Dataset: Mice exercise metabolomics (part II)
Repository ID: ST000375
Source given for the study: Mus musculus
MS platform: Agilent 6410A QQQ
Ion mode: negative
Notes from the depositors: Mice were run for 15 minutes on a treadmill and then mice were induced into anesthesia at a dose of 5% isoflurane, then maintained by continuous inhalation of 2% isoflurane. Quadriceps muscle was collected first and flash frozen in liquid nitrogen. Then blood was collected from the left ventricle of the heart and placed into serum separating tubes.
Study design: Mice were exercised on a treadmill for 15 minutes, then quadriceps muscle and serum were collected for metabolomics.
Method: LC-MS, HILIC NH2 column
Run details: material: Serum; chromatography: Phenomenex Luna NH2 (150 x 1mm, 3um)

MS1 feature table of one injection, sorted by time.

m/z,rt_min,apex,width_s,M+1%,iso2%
877.566,1.67,1.1e3,7,-,-
473.218,1.68,4.0e3,7,-,-
854.573,1.68,3.1e3,5,32,39
393.276,1.68,3.0e3,8,-,-
824.548,1.68,2.3e3,10,-,-
900.513,1.68,2.3e3,19,53,-
898.494,1.68,2.2e3,23,53,-
872.593,1.68,2.1e3,4,-,-
778.549,1.68,1.7e3,11,-,-
404.296,1.68,1.5e3,10,-,-
365.249,1.68,1.4e3,7,-,-
428.339,1.68,1.3e3,7,-,-
402.293,1.68,1.1e3,4,-,-
912.569,1.68,1.0e3,8,-,-
914.567,1.68,9.4e2,7,-,-
421.145,1.70,3.8e3,5,-,-
822.573,1.70,3.3e3,9,37,-
812.528,1.70,2.8e3,7,46,-
802.559,1.70,2.8e3,7,-,-
830.580,1.70,1.8e3,4,-,-
744.551,1.70,1.6e3,6,-,-
746.492,1.70,1.4e3,7,-,-
423.142,1.70,1.3e3,7,-,-
834.548,1.70,1.3e3,14,-,-
745.480,1.70,1.2e3,10,-,-
449.174,1.70,1.2e3,4,-,-
751.464,1.70,1.1e3,8,-,-
742.520,1.72,1.3e3,11,-,-
719.461,1.72,1.3e3,11,-,-
697.476,1.72,1.0e3,6,-,-
832.579,1.72,1.0e3,9,-,-
176.048,1.73,2.9e3,33,-,-
628.335,1.75,4.0e3,10,36,-
193.059,1.75,2.5e3,10,-,-
580.346,1.75,2.2e3,12,-,-
578.333,1.75,1.8e3,15,56,-
177.045,1.75,1.5e3,26,-,-
171.142,1.75,1.4e3,9,-,-
486.253,1.75,1.4e3,11,-,-
854.557,1.75,1.3e3,7,-,-
528.295,1.75,1.3e3,6,-,-
552.318,1.75,1.2e3,7,-,-
502.257,1.75,1.1e3,7,-,-
663.357,1.75,1.1e3,10,-,-
582.373,1.77,3.7e3,13,-,-
480.310,1.77,2.2e3,11,-,-
584.359,1.77,2.1e3,11,48,-
770.529,1.77,1.5e3,7,-,-
529.291,1.77,1.5e3,14,-,-
235.186,1.77,1.1e3,8,-,-
607.380,1.77,1.0e3,15,-,-
388.135,1.77,9.7e2,8,-,-
517.274,1.77,9.5e2,16,-,-
415.181,1.77,8.7e2,8,-,-
489.285,1.78,1.4e3,12,-,-
661.372,1.78,1.2e3,13,-,-
583.366,1.78,1.1e3,13,-,-
560.329,1.78,1.0e3,12,-,-
786.508,1.78,9.5e2,8,-,-
878.572,1.78,9.3e2,5,-,-
487.289,1.80,2.2e3,12,-,-
345.094,1.80,1.9e3,8,-,-
503.277,1.80,1.8e3,19,-,-
635.360,1.80,1.4e3,19,-,-
275.110,1.80,9.4e2,10,-,-
501.269,1.82,1.4e3,20,-,-
470.260,1.82,1.3e3,20,-,-
331.112,1.82,1.3e3,7,-,-
581.356,1.82,1.2e3,13,-,-
827.543,1.82,1.1e3,6,-,-
488.273,1.82,9.9e2,10,-,-
192.074,1.82,8.8e2,7,-,-
208.938,1.83,2.5e3,5,-,-
325.025,1.83,1.3e3,6,-,-
515.283,1.83,1.2e3,22,54,-
519.273,1.83,9.9e2,10,-,-
174.064,1.83,9.7e2,12,-,-
605.324,1.83,9.3e2,20,-,-
505.277,1.83,8.8e2,9,-,-
134.896,1.85,3.2e3,7,-,-
433.293,1.85,1.6e3,17,-,-
449.284,1.87,1.3e3,8,-,-
854.575,1.88,3.9e3,4,-,-
410.328,1.88,3.0e3,18,-,-
374.301,1.88,3.0e3,13,-,-
776.554,1.88,2.8e3,11,-,-
772.532,1.88,2.6e3,15,-,-
774.540,1.88,2.6e3,15,-,-
393.274,1.88,2.3e3,19,-,-
803.564,1.88,2.3e3,4,-,-
786.519,1.88,1.5e3,9,-,-
737.534,1.88,1.5e3,20,-,-
719.472,1.88,1.5e3,6,-,-
722.496,1.88,1.3e3,8,-,-
787.556,1.88,1.2e3,7,-,-
800.550,1.88,1.2e3,4,-,-
902.517,1.88,1.2e3,18,-,-
886.548,1.88,1.2e3,6,-,-
914.573,1.88,1.1e3,5,-,-
738.519,1.88,1.0e3,17,-,-
767.538,1.90,4.0e3,18,-,-
487.284,1.90,2.6e3,19,-,-
740.508,1.90,1.4e3,28,-,-
447.271,1.92,1.2e3,19,-,-
444.245,1.92,1.1e3,13,-,-
287.162,1.92,1.1e3,25,-,-
824.563,1.93,3.4e3,15,-,-
901.531,1.93,1.0e3,13,-,-
762.534,1.95,3.4e3,11,63,-
373.306,1.95,2.2e3,16,-,-
585.346,1.95,1.7e3,16,-,-
803.578,1.95,1.6e3,10,-,-
813.542,1.95,1.5e3,17,-,-
750.526,1.95,1.3e3,15,-,-
912.575,1.95,1.0e3,11,-,-
886.565,1.95,9.6e2,9,-,-
629.499,1.97,4.4e3,13,40,49
761.581,1.97,4.1e3,12,-,-
435.290,1.97,3.9e3,9,30,-
853.576,1.97,3.4e3,16,-,-
854.579,1.97,3.4e3,9,53,-
705.570,1.97,3.0e3,9,-,-
873.694,1.97,3.0e3,8,-,-
827.564,1.97,2.9e3,14,-,-
828.563,1.97,2.5e3,14,49,-
830.584,1.97,2.4e3,12,-,-
529.462,1.97,2.3e3,11,40,-
697.498,1.97,2.3e3,15,58,-
742.540,1.97,2.0e3,16,58,-
586.498,1.97,1.9e3,12,42,44
574.482,1.97,1.9e3,16,44,-
686.598,1.97,1.8e3,13,-,-
721.484,1.97,1.5e3,19,-,-
605.484,1.97,1.3e3,12,-,-
459.325,1.97,1.3e3,13,-,-
620.584,1.97,1.2e3,6,-,-
897.616,1.97,1.1e3,14,-,-
806.987,1.97,8.7e2,55,-,-
656.565,1.98,4.0e3,12,-,-
599.502,1.98,3.6e3,16,-,-
778.560,1.98,3.5e3,13,54,75
729.563,1.98,3.4e3,11,48,-
769.535,1.98,3.2e3,15,-,-
723.517,1.98,3.0e3,14,64,-
832.592,1.98,3.0e3,13,51,-
562.520,1.98,2.9e3,13,45,-
694.635,1.98,2.7e3,13,51,20
649.504,1.98,2.6e3,11,50,-
771.530,1.98,2.2e3,13,-,-
670.586,1.98,2.2e3,14,69,54
253.218,1.98,2.0e3,15,-,-
776.563,1.98,2.0e3,8,-,-
227.202,1.98,1.9e3,21,-,-
638.570,1.98,1.9e3,13,-,-
639.533,1.98,1.8e3,8,-,-
614.528,1.98,1.8e3,15,-,-
657.548,1.98,1.7e3,13,-,-
329.247,1.98,1.6e3,11,-,-
812.665,1.98,1.6e3,10,-,-
777.551,1.98,1.5e3,13,-,-
874.636,1.98,1.4e3,6,-,-
753.554,1.98,1.2e3,7,-,-
388.293,1.98,1.2e3,11,-,-
563.533,1.98,1.2e3,8,-,-
715.568,1.98,1.2e3,7,-,-
659.522,1.98,1.1e3,7,-,-
713.547,1.98,1.1e3,13,-,-
637.513,1.98,1.1e3,14,-,-
550.522,1.98,1.1e3,13,-,-
695.469,1.98,1.0e3,18,55,-
813.653,1.98,1.0e3,8,-,-
720.474,1.98,9.5e2,16,-,-
741.515,1.98,8.9e2,10,-,-
712.545,1.98,8.8e2,9,-,-
327.233,2.00,3.6e3,12,23,-
334.312,2.00,3.3e3,14,29,-
812.540,2.00,3.1e3,15,-,-
798.642,2.00,3.0e3,12,55,-
685.583,2.00,3.0e3,8,-,-
474.223,2.00,2.8e3,25,-,-
676.513,2.00,2.7e3,14,-,-
413.290,2.00,2.6e3,22,-,-
770.539,2.00,2.5e3,22,-,-
673.493,2.00,2.5e3,11,46,-
744.555,2.00,2.3e3,14,-,-
536.505,2.00,2.2e3,15,45,-
671.483,2.00,2.0e3,11,52,-
808.572,2.00,1.8e3,14,-,-
285.226,2.00,1.6e3,11,-,-
303.235,2.00,1.6e3,6,-,-
644.501,2.00,1.3e3,7,-,-
665.533,2.00,1.3e3,13,-,-
644.591,2.00,1.2e3,14,60,-
809.639,2.00,1.2e3,8,-,-
711.539,2.00,1.2e3,7,-,-
718.539,2.00,1.1e3,12,-,-
750.516,2.00,1.1e3,6,-,-
722.491,2.00,1.1e3,8,-,-
280.243,2.00,1.1e3,12,-,-
616.519,2.00,1.1e3,15,-,-
